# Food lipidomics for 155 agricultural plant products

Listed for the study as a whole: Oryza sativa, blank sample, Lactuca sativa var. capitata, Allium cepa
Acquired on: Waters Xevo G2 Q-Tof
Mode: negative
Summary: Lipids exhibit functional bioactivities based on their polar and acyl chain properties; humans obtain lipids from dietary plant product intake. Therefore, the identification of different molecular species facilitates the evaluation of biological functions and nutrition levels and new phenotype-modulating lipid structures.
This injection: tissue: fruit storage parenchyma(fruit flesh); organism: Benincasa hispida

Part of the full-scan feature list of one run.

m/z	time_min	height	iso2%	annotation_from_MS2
820.559	4.75	7.9e2	-
195.811	4.76	7.4e2	-
774.603	4.77	1.3e3	-
180.842	4.79	8.3e2	-
768.560	4.81	1.1e3	-
840.587	4.81	9.4e2	-
913.615	4.81	7.7e2	-
879.649	4.81	7.2e2	-
860.650	4.83	7.5e3	17
877.641	4.83	4.9e3	-
850.622	4.83	4.5e3	41
912.614	4.83	1.4e3	-
814.648	4.84	2.8e3	-
974.633	4.84	1.2e3	35
769.566	4.84	6.2e2	-
742.552	4.84	6.1e2	-
814.642	4.84	2.4e3	11
840.577	4.84	1.7e3	-
912.605	4.86	6.7e2	-
178.843	4.86	1.6e3	-
992.491	4.86	6.8e2	-
756.556	4.86	6.7e2	-
176.844	4.90	1.2e3	-
840.586	4.90	1.2e3	-
841.581	4.90	1.4e3	-
199.806	4.91	6.0e2	-
197.811	4.92	6.7e2	-
195.814	4.95	7.1e2	-
844.637	4.95	6.9e2	-
671.472	4.95	6.0e2	-
841.587	4.96	7.9e2	-
859.629	4.97	8.2e2	-
842.647	4.97	8.7e2	-
886.658	4.98	6.7e2	-
195.811	4.98	6.3e2	-
832.613	4.98	1.1e3	-
767.560	5.01	1.1e3	-
843.612	5.03	8.7e2	-
768.566	5.05	7.1e2	-
865.637	5.05	1.6e3	44
988.649	5.05	1.0e3	-
926.631	5.05	7.8e2	-
782.572	5.05	6.4e2	-
892.660	5.05	1.3e3	-
828.659	5.06	1.3e3	-
864.637	5.06	2.6e3	-
874.666	5.07	3.4e3	27
891.656	5.07	2.5e3	-
770.577	5.07	2.5e3	-
195.811	5.08	8.3e2	-
182.835	5.09	6.6e2	-
197.810	5.10	9.2e2	-
844.600	5.10	7.1e2	-
739.583	5.10	6.2e2	-
840.582	5.12	7.6e2	-
180.840	5.13	9.7e2	-
178.843	5.14	2.1e3	-
197.806	5.15	1.1e3	-
854.594	5.15	1.0e3	-
842.595	5.15	3.6e3	-
609.559	5.16	2.2e3	-
599.530	5.16	6.3e2	-
626.550	5.17	1.3e3	-
858.627	5.17	7.1e2	-
158.976	5.18	1.2e3	-
100.933	5.19	1.3e3	-
716.591	5.20	1.3e3	-
813.580	5.20	6.6e2	-
688.569	5.21	2.1e3	59
715.587	5.21	3.2e3	-
812.574	5.21	1.4e3	-
652.595	5.21	1.1e3	-
698.597	5.22	2.3e3	-
813.588	5.22	8.9e2	-
195.810	5.23	6.1e2	-
781.575	5.23	5.9e2	-
843.593	5.24	1.3e3	-
937.544	5.24	1.2e3	-
699.603	5.24	1.1e3	-
998.727	5.24	6.6e2	-
769.574	5.24	1.6e3	-
769.581	5.26	1.6e3	-
937.536	5.27	2.9e3	41
888.682	5.28	2.1e4	18	C49H94NO12-
905.673	5.28	1.1e4	18
878.653	5.28	8.2e3	50
842.678	5.28	6.5e3	-	C48H92NO10-
1002.661	5.28	4.3e3	24
796.589	5.28	2.2e3	15
1022.522	5.28	1.3e3	-
928.691	5.28	1.2e3	-
926.713	5.28	9.0e2	-
956.672	5.28	8.2e2	-
902.695	5.28	6.6e2	-
940.647	5.31	1.8e3	-
1020.527	5.31	8.4e2	-
1024.511	5.31	5.9e2	-
784.590	5.34	8.6e2	-
868.612	5.36	1.6e3	-
158.977	5.36	1.0e3	-
869.612	5.37	9.3e2	-
856.611	5.38	1.2e3	-
868.617	5.41	1.4e3	-
857.614	5.41	8.0e2	-
873.691	5.42	7.4e2	-
862.646	5.43	1.4e3	-
888.665	5.44	1.5e3	-
299.200	5.44	6.1e2	-
860.642	5.44	2.8e3	-
872.690	5.44	1.4e3	-
843.598	5.44	6.1e2	-
872.679	5.44	1.7e3	-
863.645	5.44	8.1e2	-
984.651	5.45	9.2e2	-
870.668	5.45	4.8e3	-
666.610	5.45	8.3e2	-
824.661	5.45	6.9e2	-
887.661	5.46	2.7e3	-
729.603	5.46	2.2e3	17
702.583	5.46	1.4e3	41
713.612	5.46	1.0e3	-
827.593	5.46	9.9e2	12
683.605	5.46	5.8e2	-
871.672	5.46	2.9e3	-
869.615	5.46	9.8e2	-
826.591	5.47	1.3e3	-
703.590	5.47	8.0e2	-
922.622	5.47	7.8e2	-
682.600	5.47	7.5e2	-
197.811	5.47	6.6e2	-
704.589	5.47	6.5e2	-
712.611	5.47	2.0e3	-
795.588	5.47	1.0e3	-
795.596	5.48	1.2e3	-
974.717	5.48	1.1e3	-
974.729	5.48	1.3e3	-
197.807	5.49	6.8e2	-
1000.748	5.50	7.0e2	-
783.597	5.50	1.1e3	-
893.661	5.51	8.4e2	-
1001.738	5.51	6.7e2	-
810.606	5.51	1.8e3	-
1016.677	5.52	7.6e2	36
892.669	5.52	1.9e3	-
869.617	5.52	9.8e2	-
879.639	5.52	3.0e3	-
783.590	5.52	1.2e3	-
902.698	5.53	2.7e3	22
919.688	5.53	1.8e3	17
856.691	5.55	9.0e2	-
798.604	5.56	1.0e4	19	PE 40:2, C45H86NO8P [M-H]-
883.582	5.58	6.4e2	-
842.590	5.62	6.7e2	-
856.609	5.62	8.1e2	-
898.651	5.65	8.5e2	-
873.644	5.65	7.4e2	-
871.627	5.66	2.9e3	23
870.630	5.66	2.6e3	-
637.593	5.66	9.8e2	-
881.656	5.67	4.9e3	26
719.608	5.67	8.2e2	-
765.656	5.69	1.2e3	-
726.631	5.71	1.4e4	14	C43H84NO7-
743.621	5.71	1.0e4	10
716.602	5.71	7.4e3	47	C42H83NO5 [M+Cl]-
680.625	5.71	6.9e3	11	C42H83NO5 [M-H]-
840.608	5.71	4.7e3	27
765.641	5.71	1.6e3	22
778.594	5.71	1.2e3	-
180.841	5.71	1.2e3	-
764.656	5.71	1.1e3	-
977.752	5.75	6.2e2	-
797.615	5.76	2.3e3	-
870.719	5.76	5.7e2	-
824.624	5.76	4.7e3	-
906.686	5.77	1.6e3	-
842.600	5.77	6.0e2	-
933.709	5.77	1.6e3	-
825.629	5.78	2.7e3	-
916.718	5.79	2.6e3	-
934.716	5.79	8.1e2	-
1031.700	5.79	6.8e2	-
812.624	5.79	4.6e3	-
814.634	5.80	6.8e2	-
814.626	5.81	8.2e2	-
813.626	5.82	2.5e3	-
872.631	5.82	1.2e3	-
869.651	5.82	9.6e2	-
881.657	5.83	7.4e3	-
871.630	5.84	2.4e3	-
898.646	5.84	1.2e3	-
729.651	5.86	6.5e2	-
897.604	5.86	5.9e2	-
729.658	5.87	1.3e3	-
728.646	5.87	2.4e3	-
682.639	5.87	9.5e2	-
857.659	5.87	6.2e2	-
719.622	5.88	1.1e3	-
682.643	5.88	7.3e2	-
745.638	5.88	2.7e3	-
843.631	5.88	9.0e2	-
720.618	5.89	9.9e2	-
746.640	5.90	1.5e3	-
842.621	5.90	1.1e3	-
718.618	5.90	1.7e3	-
729.647	5.90	1.1e3	-
870.628	5.90	1.6e3	-
720.602	5.90	8.0e2	-
195.813	5.91	6.7e2	-
109.040	5.92	7.9e2	-
700.606	5.93	1.7e3	-
856.621	5.93	6.1e2	-
710.635	5.94	4.9e3	15
727.626	5.94	2.2e3	-
740.650	5.94	1.6e3	20
757.642	5.94	1.4e3	-
730.615	5.94	1.1e3	-
883.670	5.95	7.6e3	20
900.667	5.96	1.5e3	-
158.976	5.96	1.4e3	-
758.631	5.96	6.5e2	-
886.669	5.96	6.5e2	-
873.642	5.97	2.0e3	46
854.627	5.97	7.0e2	-
1027.750	5.98	2.0e3	-
180.838	6.00	8.0e2	-
176.844	6.00	1.3e3	-
1028.762	6.00	1.3e3	-
924.590	6.03	7.4e2	-
826.637	6.04	1.2e4	15	PE 42:2, C47H90NO8P [M-H]-
845.652	6.04	6.9e2	-
847.633	6.05	1.2e3	48
857.655	6.06	5.5e3	18
924.607	6.08	7.0e2	-
911.605	6.08	6.4e2	-
926.572	6.09	6.9e2	-
857.647	6.12	1.9e3	-
713.660	6.13	8.3e2	-
729.632	6.15	8.8e2	-
883.678	6.15	7.2e2	-
712.650	6.15	1.3e3	-
197.810	6.15	7.9e2	-
195.810	6.16	7.3e2	-
1003.749	6.18	2.4e3	-
876.661	6.18	8.0e2	-
859.670	6.19	6.7e3	-
849.640	6.19	1.7e3	41
724.648	6.19	7.1e2	-
744.633	6.19	1.1e3	-
852.636	6.19	6.2e2	-
754.661	6.20	1.2e3	-
771.653	6.21	1.2e3	-
876.658	6.22	9.2e2	-
197.807	6.23	7.4e2	-
861.682	6.23	7.4e2	-
852.653	6.23	6.4e2	-
1029.765	6.24	3.1e3	32
861.667	6.24	9.4e2	-
1030.763	6.25	1.9e3	-
885.685	6.29	8.2e2	-
197.808	6.30	1.1e3	-
840.653	6.30	3.1e3	-
195.812	6.31	5.8e2	-
219.845	6.35	7.2e2	-
870.626	6.39	6.8e2	-
180.838	6.40	1.1e3	-
158.978	6.40	1.0e3	-
840.664	6.41	5.8e2	-
180.841	6.42	8.7e2	-
1068.764	6.43	6.1e2	-
1005.766	6.44	3.7e3	24
109.041	6.47	1.1e3	-
158.976	6.50	1.1e3	-
195.811	6.50	5.7e2	-
885.688	6.52	1.2e3	-
886.686	6.54	8.9e2	-
854.668	6.55	2.9e3	-
1032.783	6.57	6.3e2	-
195.814	6.58	6.3e2	-
197.808	6.60	8.6e2	-
855.668	6.60	7.7e2	-
176.847	6.62	9.4e2	-
195.811	6.64	6.4e2	-
887.695	6.64	1.2e3	-
877.667	6.65	6.6e2	-
879.687	6.66	6.5e2	-
887.701	6.66	1.7e3	20
180.843	6.66	7.8e2	-
197.810	6.70	8.0e2	-
180.841	6.71	7.0e2	-
320.715	6.74	5.9e2	-
669.447	6.75	6.7e2	-
197.811	6.82	6.8e2	-
180.841	6.83	8.4e2	-
320.719	6.83	6.6e2	-
1445.939	6.86	8.3e2	-
109.043	6.87	8.1e2	-
197.809	6.96	7.8e2	-
195.812	6.99	6.3e2	-
121.044	6.99	6.1e2	-
180.842	6.99	9.7e2	-
195.816	7.02	7.0e2	-
180.841	7.10	8.9e2	-
158.977	7.14	1.1e3	-
197.809	7.18	6.6e2	-
109.041	7.24	1.0e3	-
197.812	7.29	6.5e2	-
158.976	7.30	1.0e3	-
176.843	7.30	1.5e3	-
176.844	7.32	1.4e3	-
195.813	7.33	7.0e2	-
219.846	7.40	5.8e2	-
195.812	7.41	8.9e2	-
669.448	7.41	6.0e2	-
158.975	7.42	1.0e3	-
109.039	7.50	9.2e2	-
180.844	7.50	8.0e2	-
197.810	7.52	9.1e2	-
943.759	7.54	5.7e2	-
195.811	7.59	7.7e2	-
146.965	7.60	6.2e2	-
219.847	7.61	5.9e2	-
1287.949	7.67	6.5e2	-
109.041	7.68	8.8e2	-
299.204	7.71	6.2e2	-
195.812	7.74	7.3e2	-
322.716	7.81	6.0e2	-
695.470	7.85	5.9e2	-
180.841	7.87	1.1e3	-
1289.975	7.87	9.1e2	-
195.811	7.94	7.6e2	-
197.810	7.96	9.4e2	-
180.838	8.01	9.8e2	-
158.976	8.03	1.1e3	-
158.977	8.05	1.1e3	-
299.202	8.09	5.9e2	-
671.471	8.09	7.6e2	-
180.841	8.20	1.1e3	-
176.845	8.24	1.4e3	-
109.042	8.24	1.0e3	-
144.880	8.27	6.6e2	-
669.456	8.36	5.8e2	-
158.977	8.41	1.1e3	-
100.935	8.46	1.2e3	-
178.843	8.48	2.1e3	-
109.044	8.50	6.5e2	-
176.844	8.51	1.2e3	-
100.932	8.51	7.1e2	-
176.844	8.54	1.5e3	-
158.975	8.56	8.0e2	-
197.809	8.60	6.3e2	-
696.466	8.60	5.9e2	-
159.978	8.60	5.7e2	-
180.843	8.61	8.3e2	-
109.040	8.70	9.9e2	-
158.974	8.73	9.0e2	-
197.809	8.73	7.6e2	-
671.467	8.73	6.1e2	-
176.843	8.75	1.3e3	-
299.202	8.76	6.7e2	-
100.933	8.77	1.0e3	-
180.839	8.80	1.1e3	-
158.977	8.80	9.3e2	-
176.844	8.93	1.4e3	-
158.974	8.95	8.3e2	-
669.451	8.99	6.2e2	-
671.472	9.03	5.8e2	-
195.811	9.04	6.4e2	-
123.052	9.05	5.7e2	-
158.976	9.09	8.0e2	-
100.933	9.12	9.8e2	-
195.809	9.17	7.1e2	-
100.936	9.23	6.2e2	-
158.975	9.35	8.6e2	-
299.197	9.35	6.1e2	-
671.460	9.37	6.4e2	-
176.844	9.38	1.3e3	-
195.808	9.38	6.3e2	-
180.840	9.42	1.2e3	-
197.809	9.42	6.1e2	-
180.838	9.47	8.8e2	-
671.469	9.51	5.7e2	-
109.038	9.54	6.0e2	-
109.041	9.57	9.1e2	-
671.467	9.57	8.4e2	-
144.880	9.60	6.3e2	-
180.840	9.62	1.1e3	-
158.974	9.66	7.7e2	-
669.454	9.67	8.0e2	-
176.843	9.70	1.4e3	-
158.976	9.71	9.1e2	-
146.966	9.73	7.3e2	-
299.203	9.74	5.7e2	-
100.933	9.76	1.0e3	-
178.842	9.77	2.2e3	-
176.844	9.82	1.4e3	-
109.043	9.82	7.8e2	-
257.822	9.83	5.9e2	-
180.840	9.84	1.1e3	-
197.807	9.87	6.9e2	-
